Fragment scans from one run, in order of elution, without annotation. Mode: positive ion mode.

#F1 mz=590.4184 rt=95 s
M/Z       Intensity
89.0636   16
104.1083  9
113.0964  14
133.0854  88
147.0786  16
149.0943  16
177.1104  54
291.2329  104
447.2550  68
447.2657  9
493.4230  28
555.3847  10
555.4130  20
555.4449  60
573.3890  125
573.4061  204
573.4361  31
590.4243  999

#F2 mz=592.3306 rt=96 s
M/Z       Intensity
59.0634   19
119.0873  154
133.0643  19
133.0767  12
195.0371  41
238.1032  17
277.2206  28
279.1195  41
279.1306  27
279.2355  51
413.2007  59
413.2180  17
442.2877  12
459.2390  18
463.3843  30
512.4050  13
533.2686  192
547.2385  29
547.2653  215
557.4241  26
557.4590  134
592.3252  999

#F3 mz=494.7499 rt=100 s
M/Z       Intensity
104.1087  106
133.0880  288
147.0158  227
165.0328  321
183.0460  423
184.0725  932
228.9994  693
237.2138  96
300.2899  541
435.1545  608
435.1733  999
441.3635  394
477.2248  273
477.3506  273

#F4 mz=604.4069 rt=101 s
M/Z       Intensity
104.1084  38
184.0745  116
485.2564  23
507.3350  15
507.4276  11
528.3377  66
544.3430  22
544.5955  18
546.3541  999
569.4302  17
587.4146  24

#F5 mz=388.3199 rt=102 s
M/Z       Intensity
59.0628   999
129.0597  86
147.0613  46
219.1726  84
259.1972  183
371.3205  310
388.3214  736

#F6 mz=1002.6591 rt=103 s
M/Z       Intensity
104.1067  11
184.0722  8
475.2130  7
478.3387  7
496.3369  119
497.3456  11
510.3433  15
518.3160  80
522.3559  7
534.2920  125
535.3062  9
536.2957  11
598.2849  5
599.4263  8
754.9935  9
762.9554  6
991.6659  166
992.6570  12
999.4647  22
1002.6571 999

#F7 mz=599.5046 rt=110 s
M/Z       Intensity
59.0625   999
104.1059  70
195.0368  123
237.0837  325
484.1302  32
526.1855  34
539.2983  51
541.1156  51
564.4211  52
582.1834  35
582.2359  179
582.4218  88

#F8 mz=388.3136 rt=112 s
M/Z       Intensity
59.0635   999
59.0839   39
83.0878   35
101.0623  13
111.0456  20
129.0558  129
147.0645  23
259.1914  21
328.2095  23
370.2849  25
371.2272  37
371.3162  126
388.3161  853

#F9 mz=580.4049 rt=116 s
M/Z       Intensity
104.1080  29
184.0743  122
504.3449  61
522.3556  999
580.4065  154

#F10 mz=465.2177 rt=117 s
M/Z       Intensity
119.0864  95
131.0869  44
165.0451  33
167.0608  25
197.0719  101
208.1254  25
220.1254  321
222.1435  25
223.1508  111
225.0702  57
235.1479  999
237.1653  240
281.1115  106
299.1199  59
313.1336  42
331.1470  654
377.0946  26
387.2002  24
409.1165  30
430.3505  28
448.3546  68
465.2191  224

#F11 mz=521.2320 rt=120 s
M/Z       Intensity
99.0449   41
104.1087  51
125.0009  39
147.1111  46
184.0742  218
195.0364  128
213.0588  59
259.0173  143
379.2989  38
391.3496  54
401.1949  425
405.3699  120
409.1187  83
419.3981  52
457.3880  50
461.2083  170
465.1837  300
467.3875  336
485.4021  78
503.3389  121
503.4103  999
521.2368  40

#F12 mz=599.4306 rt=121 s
M/Z       Intensity
59.0627   231
104.1067  36
163.1095  38
179.1090  59
184.0708  52
195.0338  61
219.1760  131
237.0817  38
319.1970  999
337.2126  165
346.1841  48
364.1823  71
436.2489  35
437.1983  55
470.2245  189
498.0908  63
511.3701  54
526.2738  48
526.2977  74
528.4313  44
582.3426  52
582.4368  39

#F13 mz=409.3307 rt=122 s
M/Z       Intensity
57.0733   9
151.0780  43
163.0787  45
165.0867  30
177.0901  31
191.1086  16
193.1215  16
205.1301  25
271.2089  10
279.0356  49
279.1688  30
307.2124  31
307.2321  31
331.1246  21
391.3305  17
409.3257  999

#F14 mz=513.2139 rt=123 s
M/Z       Intensity
104.1068  69
105.1116  69
147.1288  16
184.0730  227
185.0757  161
186.0775  156
187.0802  61
195.0385  35
232.9811  27
328.1957  35
363.1543  16
432.3899  34
457.1507  999
460.3818  19
461.9691  19
478.4031  44
494.3514  53
495.3571  205
496.1703  38
496.4304  14
513.2205  332

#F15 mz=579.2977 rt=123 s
M/Z       Intensity
59.0630   182
119.0858  63
120.0892  63
195.0307  65
229.0021  88
279.1370  33
385.2410  39
415.1779  138
435.1792  69
449.1446  84
450.1576  95
465.1678  137
465.1810  53
519.2460  45
521.3243  102
530.3503  46
534.2657  69
534.2867  107
544.4445  104
548.3092  35
561.4942  71
579.3050  999

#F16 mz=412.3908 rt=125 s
M/Z       Intensity
59.0625   626
59.0911   42
87.0437   71
100.1138  21
115.0812  118
117.0861  30
134.9762  48
149.0214  50
179.1385  55
195.0372  77
217.0102  20
217.0222  101
218.0204  270
232.9839  105
292.9482  71
293.0098  141
310.9712  146
311.0191  73
395.2697  419
395.2963  82
412.3891  999

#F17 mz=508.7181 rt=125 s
M/Z       Intensity
104.1072  999
124.9977  174
135.1148  145
184.0751  190
207.1841  89
251.2011  222
435.1721  584
455.3593  133
491.2427  620
491.3803  689

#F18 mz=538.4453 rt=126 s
M/Z       Intensity
195.0350  47
223.1666  52
259.0125  39
307.2595  39
361.2765  32
377.0863  52
379.2892  71
391.3565  63
405.3685  34
409.1026  82
437.1721  32
449.3753  50
457.4106  49
465.1790  118
467.3829  190
478.1973  35
480.3443  200
485.3992  236
503.4064  999
521.2529  38
521.4211  828
538.4475  146

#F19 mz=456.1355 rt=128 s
M/Z       Intensity
133.0845  17
196.9469  15
219.0871  12
219.0965  12
299.0227  97
337.1447  14
340.7191  51
349.2242  37
359.0511  20
369.0666  82
399.0796  971
403.3549  10
415.1097  409
417.0861  101
421.3386  16
433.1196  244
433.1421  62
439.2322  11
443.1096  121
443.1364  30
456.1355  999

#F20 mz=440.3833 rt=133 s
M/Z       Intensity
89.0599   86
90.0640   29
91.0630   16
133.0860  138
134.0914  50
135.0903  56
153.1086  17
177.1140  18
178.1174  54
196.1282  19
239.1491  306
240.1539  461
241.1527  503
279.2151  15
297.2364  16
320.1982  27
377.3343  27
405.3305  54
422.3541  27
423.2786  38
423.3557  506
440.3853  999

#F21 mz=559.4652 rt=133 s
M/Z       Intensity
119.0941  71
139.1144  44
151.1095  86
207.1714  67
225.1839  105
226.1811  56
226.1915  68
261.2071  128
263.2341  61
264.2394  61
280.2377  109
281.2498  110
282.2471  78
389.3221  129
449.3626  79
500.2888  63
506.4146  126
506.4437  123
524.4354  363
541.3777  43
542.4526  130
559.4658  999

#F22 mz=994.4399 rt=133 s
M/Z       Intensity
321.0292  25
377.0902  192
433.1532  345
489.2148  999
506.2405  290
865.2714  23
865.3036  66
865.3419  11
921.3645  72
977.3982  32
977.4426  28
994.4495  374

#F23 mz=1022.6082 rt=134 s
M/Z       Intensity
433.1534  122
433.2730  11
489.2120  20
490.7705  10
492.3426  999
534.2737  276
1022.6132 96

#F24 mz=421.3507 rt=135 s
M/Z       Intensity
119.0839  112
133.0856  514
177.1168  319
195.0321  48
239.1476  647
239.1659  159
279.2166  57
298.0117  59
314.0090  243
361.2226  65
379.2205  267
379.2474  67
386.2411  67
403.3657  69
404.2371  413
421.3462  999

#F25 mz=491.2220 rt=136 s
M/Z       Intensity
147.0131  84
147.0226  65
148.0267  37
175.0122  203
176.0207  20
177.0201  61
195.0302  150
229.0016  46
234.8877  24
239.1687  166
303.2372  107
321.0227  41
322.0357  248
323.0368  410
378.0921  586
379.0674  90
379.0949  733
434.1605  128
435.1665  901
473.4032  134
491.2202  999

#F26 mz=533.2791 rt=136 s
M/Z       Intensity
91.0583   20
104.1105  24
119.0863  319
120.0869  151
121.0935  28
133.0662  63
134.0683  34
235.1570  23
236.1189  18
237.1632  34
237.1702  18
265.1319  39
279.1235  37
328.2988  21
375.2248  23
398.2079  24
412.1718  18
473.2711  32
474.2603  149
474.2829  52
475.1443  19
533.2809  999

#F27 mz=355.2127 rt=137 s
M/Z       Intensity
295.1946  999
313.2075  234
355.2161  59

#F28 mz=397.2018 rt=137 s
M/Z       Intensity
119.0867  681
149.0246  322
149.0954  98
172.9898  143
175.0052  106
197.1279  113
201.0239  89
245.0879  161
295.1924  280
296.1941  687
296.2095  268
314.2079  277
315.1638  999
333.1746  345
352.3224  86
356.1845  227
356.2191  96
374.1979  89
379.3213  89
380.2202  112
380.2914  89
397.2055  786

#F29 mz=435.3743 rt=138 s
M/Z       Intensity
59.0640   222
227.1669  28
229.0008  78
399.3339  66
417.3304  87
435.3766  999

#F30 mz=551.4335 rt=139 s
M/Z       Intensity
119.0853  144
120.0888  118
121.0930  32
133.0639  25
134.0753  23
236.1545  30
237.1656  30
238.1637  71
263.1245  32
265.1353  31
266.1365  28
295.1952  886
309.1372  38
310.1260  38
313.2046  242
399.2030  30
413.1842  22
414.1939  48
491.2341  26
533.2689  22
534.2839  999
551.4315  673

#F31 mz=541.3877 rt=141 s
M/Z       Intensity
133.0815  18
195.0369  24
241.1899  17
245.1520  48
279.2305  18
319.2234  39
327.1935  17
348.3032  18
377.2233  24
460.4353  18
469.4171  16
470.4052  61
481.3207  24
487.4086  17
488.4198  93
505.4259  42
506.4283  215
523.4352  31
523.4541  22
524.4330  110
524.4584  38
541.3849  999

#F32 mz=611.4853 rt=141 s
M/Z       Intensity
277.2152  68
279.2320  147
280.2351  146
295.1945  999
296.2328  40
313.2053  264
355.2172  90
356.0702  30
392.3614  32
403.3572  51
404.3615  118
464.3430  28
491.2273  37
522.4280  29
540.4480  61
551.4312  918
558.4589  302
569.4448  92
575.4685  37
576.4706  819
593.4734  41
594.4783  655

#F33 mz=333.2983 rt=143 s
M/Z       Intensity
57.0720   84
59.0627   24
89.0618   436
115.0544  34
116.9717  103
133.0822  147
149.0587  224
150.0632  839
151.0959  999
163.0740  81
298.1777  165
298.1998  385
316.2021  227
316.2435  57
316.2737  170
333.2935  582

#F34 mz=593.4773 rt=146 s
M/Z       Intensity
59.0645   34
159.1199  33
195.0368  104
279.2287  69
319.1973  37
390.3528  57
399.3044  106
403.3676  58
404.3571  50
462.3638  41
489.2118  29
513.4201  36
521.4295  36
522.4246  38
539.4365  37
540.4498  209
557.4490  117
558.4557  840
575.4489  57
575.4740  246
576.4714  542
593.4726  999

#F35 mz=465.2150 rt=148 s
M/Z       Intensity
119.0864  49
131.0851  47
195.0357  31
195.1144  37
197.0716  41
220.1252  325
223.1488  161
225.0707  102
234.1317  39
235.1480  770
236.1594  29
237.1658  132
251.1441  50
281.1083  81
299.1112  33
299.1275  36
313.1348  33
331.1465  999
361.1992  38
385.2934  93
405.1806  57
465.2143  120

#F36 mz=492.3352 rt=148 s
M/Z       Intensity
86.0979   58
100.1077  21
125.0030  48
163.0145  50
166.0579  18
181.0314  15
251.0482  212
307.1106  343
363.1693  665
411.3730  21
419.2373  461
433.2566  24
433.2737  116
433.2867  24
439.3560  80
457.3307  138
457.3614  42
457.3858  37
475.2943  999
475.3785  176

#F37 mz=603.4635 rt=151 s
M/Z       Intensity
321.2093  999
339.2234  153
603.4665  771

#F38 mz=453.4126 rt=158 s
M/Z       Intensity
89.0612   195
90.0638   35
133.0866  234
134.0886  83
151.0972  22
152.0970  16
177.1127  60
178.1149  35
195.1219  31
196.1236  24
239.1491  999
240.1520  791
435.3751  15
436.3717  713

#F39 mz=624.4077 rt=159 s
M/Z       Intensity
59.0648   124
152.1069  40
165.0968  21
184.0722  73
203.1371  35
219.1744  263
232.9763  49
293.2182  115
465.1789  93
523.2091  74
561.4804  38
562.2993  57
562.3347  121
564.3970  38
571.4620  109
578.4600  19
580.3284  19
589.4749  190
607.4427  66
607.4659  60
607.4945  219
624.4159  999

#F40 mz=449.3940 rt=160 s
M/Z       Intensity
59.0631   605
59.0708   162
223.1454  314
403.3550  846
413.3425  999
431.3442  437
431.3629  583

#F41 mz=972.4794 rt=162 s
M/Z       Intensity
525.1787  22
581.2423  160
637.3038  999
638.3084  40
654.3309  240
972.4786  146

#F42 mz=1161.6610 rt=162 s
M/Z       Intensity
184.0768  31
506.3600  18
507.3675  18
523.6942  17
524.3705  999
525.3738  838
525.4941  15
581.2366  35
637.3052  160
638.3212  22
654.3301  18
659.2850  56
675.2520  15
972.4982  16
1161.6666 323

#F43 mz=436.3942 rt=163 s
M/Z       Intensity
149.0219  22
151.0965  56
167.0374  18
195.1170  62
195.1273  111
195.9072  6
391.3242  18
391.3435  118
401.3419  27
436.3980  999

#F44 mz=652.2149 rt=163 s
M/Z       Intensity
184.0744  75
523.1619  14
579.2013  15
579.2254  122
599.4921  45
617.4956  61
635.2859  999

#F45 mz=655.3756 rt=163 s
M/Z       Intensity
337.0246  33
338.0273  19
393.0872  36
394.0899  28
469.1173  15
470.1208  23
525.1794  62
526.1828  129
581.2415  144
582.2434  361
636.2579  17
637.3041  80
638.3052  999
639.3181  24

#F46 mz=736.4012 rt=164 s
M/Z       Intensity
83.0886   11
100.1139  116
639.3147  9
736.4039  999

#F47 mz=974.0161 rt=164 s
M/Z       Intensity
525.1821  30
526.1812  24
581.2409  162
582.2458  161
583.2463  65
584.2477  16
637.3043  879
638.3087  999
639.3097  534
640.3143  110
654.3304  190
655.3323  237
656.3373  140
657.3373  27

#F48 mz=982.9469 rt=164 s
M/Z       Intensity
337.0331  10
525.1608  51
581.2436  262
582.2485  72
637.3018  999
638.2869  21
638.3114  111
639.3071  49
654.3124  14
654.3334  162
654.3652  14
655.3092  14
659.2676  14
675.2574  835
676.2682  36
679.0122  22
982.9353  474

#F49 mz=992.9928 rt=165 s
M/Z       Intensity
59.0629   17
525.1789  25
581.2395  160
637.3019  999
638.2893  30
638.3309  31
654.3304  236
695.3549  667
696.3334  21
696.3705  25
992.9890  68

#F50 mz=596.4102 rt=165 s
M/Z       Intensity
137.0597  205
141.0193  34
194.0666  25
203.0706  20
279.2328  91
280.2314  30
307.2622  21
391.3505  27
403.3552  900
406.3772  29
427.3524  33
431.3965  23
468.3600  72
525.4627  84
543.3651  208
543.4725  320
560.4728  43
561.4865  999
578.4768  42
578.5038  24
579.4957  134
596.4157  981

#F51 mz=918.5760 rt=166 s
M/Z       Intensity
282.2792  29
525.1788  34
581.2415  265
637.3043  999
918.5755  589

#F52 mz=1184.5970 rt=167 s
M/Z       Intensity
119.0858  24
263.1269  14
307.1172  15
397.2000  48
411.1803  27
531.2731  999
548.2965  71
581.2451  12
637.3033  153
654.3295  52
1184.5950 385

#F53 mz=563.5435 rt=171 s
M/Z       Intensity
121.1010  14
125.0976  10
135.1163  32
149.1308  17
177.1621  16
195.0390  12
226.2164  16
247.2433  89
265.2525  113
282.2789  999
369.2980  156
532.2762  60
545.4808  20
563.5485  276

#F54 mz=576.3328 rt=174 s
M/Z       Intensity
119.0860  335
133.0649  62
235.1487  18
237.1635  11
243.1005  13
263.1265  115
307.1176  40
397.2000  114
411.1788  56
531.2721  999
576.3297  397

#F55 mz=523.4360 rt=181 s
M/Z       Intensity
104.1086  65
125.0037  53
133.0992  110
184.0743  366
195.0519  177
207.1723  114
225.1883  119
279.2295  53
389.3398  94
403.2251  64
470.3982  310
487.4123  187
488.4102  234
488.4276  140
505.3479  405
505.4194  690
505.4349  179
506.4273  906
523.4363  999

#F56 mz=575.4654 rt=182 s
M/Z       Intensity
195.0384  17
215.1425  20
223.0502  54
265.2197  31
271.2126  30
279.1178  50
321.0335  80
335.1749  168
377.0916  140
389.3427  53
403.3615  27
415.3279  35
433.1529  999
433.3175  24
445.3457  41
521.4196  50
521.4446  23
522.4760  18
531.2614  22
539.4456  60
557.4486  318
575.4647  878

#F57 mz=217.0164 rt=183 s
M/Z       Intensity
55.0207   10
55.0603   28
83.0522   72
98.9752   73
98.9826   27
101.0617  21
111.0438  92
113.0613  51
115.9689  44
133.9728  35
155.0663  187
157.0161  34
157.9700  51
158.0129  26
173.0796  203
175.9866  116
217.0189  999

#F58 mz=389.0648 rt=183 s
M/Z       Intensity
116.9688  230
134.9786  26
152.9897  25
195.0358  999
268.9632  14
329.0017  24
371.0537  275
389.0653  90

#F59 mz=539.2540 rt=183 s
M/Z       Intensity
104.1035  41
107.0511  59
119.0832  25
131.0821  52
144.0606  14
159.0790  396
175.0127  98
184.0707  39
184.0825  47
185.0790  47
231.0781  185
253.1196  36
388.2630  68
468.4028  99
479.3312  25
483.1943  75
486.4005  50
504.4143  77
522.3176  78
522.4264  131
539.2528  999

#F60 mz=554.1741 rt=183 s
M/Z       Intensity
73.0446   16
207.0332  116
223.0626  288
225.0468  46
266.9935  160
281.0519  213
285.0065  21
297.0918  63
299.0609  51
315.0980  16
341.0118  23
355.0693  662
371.1017  999
371.1327  18
420.1741  47
420.1958  38
429.0930  51
445.1169  51
445.1352  26
519.1315  63
537.1529  125
554.1768  255

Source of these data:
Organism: Homo sapiens
Material: serum
Time: 3 months
Clinical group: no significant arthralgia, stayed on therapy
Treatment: aromatase inhibitor therapy
Method: positive mode
Study: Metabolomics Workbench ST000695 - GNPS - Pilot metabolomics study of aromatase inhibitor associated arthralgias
